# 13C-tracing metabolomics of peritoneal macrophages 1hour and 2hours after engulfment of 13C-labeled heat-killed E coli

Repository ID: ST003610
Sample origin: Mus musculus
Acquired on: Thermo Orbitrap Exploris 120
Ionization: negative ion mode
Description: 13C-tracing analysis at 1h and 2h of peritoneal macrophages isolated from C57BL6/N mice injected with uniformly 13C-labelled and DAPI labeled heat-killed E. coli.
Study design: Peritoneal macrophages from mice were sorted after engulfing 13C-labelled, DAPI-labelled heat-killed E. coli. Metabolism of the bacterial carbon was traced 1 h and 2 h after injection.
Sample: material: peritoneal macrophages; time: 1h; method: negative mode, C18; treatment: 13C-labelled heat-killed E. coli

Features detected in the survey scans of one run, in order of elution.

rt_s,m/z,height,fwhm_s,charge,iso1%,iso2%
114,329.197,1.4e5,3,-,-,-
114,256.192,1.2e5,3,-,-,-
114,552.367,8.7e4,7,-,-,-
114,507.191,7.5e4,4,-,-,-
114,282.208,4.6e5,2,-,-,-
114,295.086,3.3e5,10,-,-,-
114,249.150,7.1e4,1,-,-,-
114,289.129,6.1e4,3,-,-,-
114,173.082,6.1e4,2,-,-,-
114,377.085,5.9e4,4,-,-,-
115,129.092,5.7e5,5,-,-,-
115,138.020,3.2e5,3,-,-,-
115,177.092,1.8e5,2,-,-,-
115,162.104,1.1e5,8,-,-,-
115,99.926,9.1e4,19,-,-,-
115,401.218,7.6e4,5,-,-,-
115,219.088,7.2e4,4,-,-,-
115,329.176,7.0e4,1,-,-,-
115,458.349,6.5e4,3,-,-,-
115,307.159,4.3e5,2,-,-,-
115,273.075,2.5e5,9,-,-,-
115,208.109,2.0e5,11,-,-,-
115,389.290,1.2e5,2,-,-,-
115,255.822,7.6e4,5,-,-,-
115,164.840,6.8e4,2,-,-,-
115,422.150,5.3e4,2,-,-,-
115,812.544,5.3e4,2,-,-,-
115,329.233,4.6e5,2,1,20,-
115,365.140,3.6e5,2,-,-,-
115,309.153,3.5e5,2,1,20,-
115,197.808,2.7e5,4,-,-,-
115,150.002,2.2e5,2,-,-,-
115,501.111,1.7e5,13,-,-,-
115,161.914,1.7e5,10,-,-,-
115,331.176,1.5e5,5,-,-,-
115,619.289,1.4e5,2,-,-,-
115,153.869,1.4e5,8,-,-,-
115,323.107,1.4e5,1,-,-,-
115,199.805,1.3e5,3,-,-,-
115,239.095,1.3e5,10,-,-,-
115,357.109,1.2e5,2,-,-,-
115,132.868,1.2e5,16,-,-,-
115,266.147,1.1e5,1,-,-,-
115,382.131,9.7e4,1,-,-,-
115,381.135,8.9e4,1,-,-,-
115,617.295,8.5e4,1,-,-,-
115,74.288,8.3e4,1,-,-,-
115,347.150,6.9e4,1,-,-,-
115,391.197,6.0e4,8,-,-,-
115,355.112,3.3e5,2,-,-,-
115,397.078,3.3e5,2,-,-,-
115,194.987,2.7e5,2,-,-,-
115,195.811,1.9e5,4,-,-,-
115,238.102,1.8e5,8,-,-,-
115,437.071,1.7e5,2,-,-,-
115,333.136,1.3e5,2,-,-,-
115,196.134,1.1e5,1,-,-,-
115,705.426,1.1e5,1,-,-,-
115,681.335,9.7e4,1,-,-,-
115,211.036,9.6e4,2,-,-,-
115,285.065,9.5e4,6,-,-,-
115,257.819,9.2e4,4,-,-,-
115,98.025,8.4e4,12,-,-,-
115,238.913,6.6e4,5,-,-,-
115,319.176,5.6e4,4,-,-,-
115,79.957,5.4e4,2,-,-,-
116,277.144,3.5e5,2,-,-,-
116,169.087,2.7e5,5,-,-,-
116,255.160,1.5e5,7,-,-,-
116,365.073,1.2e5,1,-,-,-
116,80.002,1.1e5,4,-,-,-
116,492.127,8.9e4,4,-,-,-
116,141.092,8.8e4,5,-,-,-
116,305.179,7.3e4,2,-,-,-
116,444.198,7.2e4,2,-,-,-
116,389.283,6.5e4,2,-,-,-
116,275.169,2.4e5,2,-,-,-
116,349.073,1.5e5,9,-,-,-
116,443.066,1.2e5,2,-,-,-
116,93.001,1.0e5,10,-,-,-
116,429.050,9.5e4,2,-,-,-
116,142.020,8.6e4,10,-,-,-
116,147.019,7.3e4,75,-,-,-
116,93.824,7.2e4,5,-,-,-
116,321.174,1.9e5,2,-,-,-
116,383.044,1.7e5,1,-,-,-
116,223.125,1.2e5,10,-,-,-
116,415.234,8.0e4,3,-,-,-
116,820.967,6.8e4,3,-,-,-
116,361.011,6.6e4,3,-,-,-
117,257.176,3.8e5,2,-,-,-
117,543.445,1.6e5,3,-,-,-
117,208.105,1.5e5,10,-,-,-
117,155.866,1.1e5,5,-,-,-
117,168.030,7.7e4,3,-,-,-
117,224.122,7.6e4,5,-,-,-
117,216.854,6.3e5,5,-,-,-
117,323.169,3.9e5,2,-,-,-
117,183.012,2.7e5,1,-,-,-
117,569.366,2.2e5,6,-,-,-
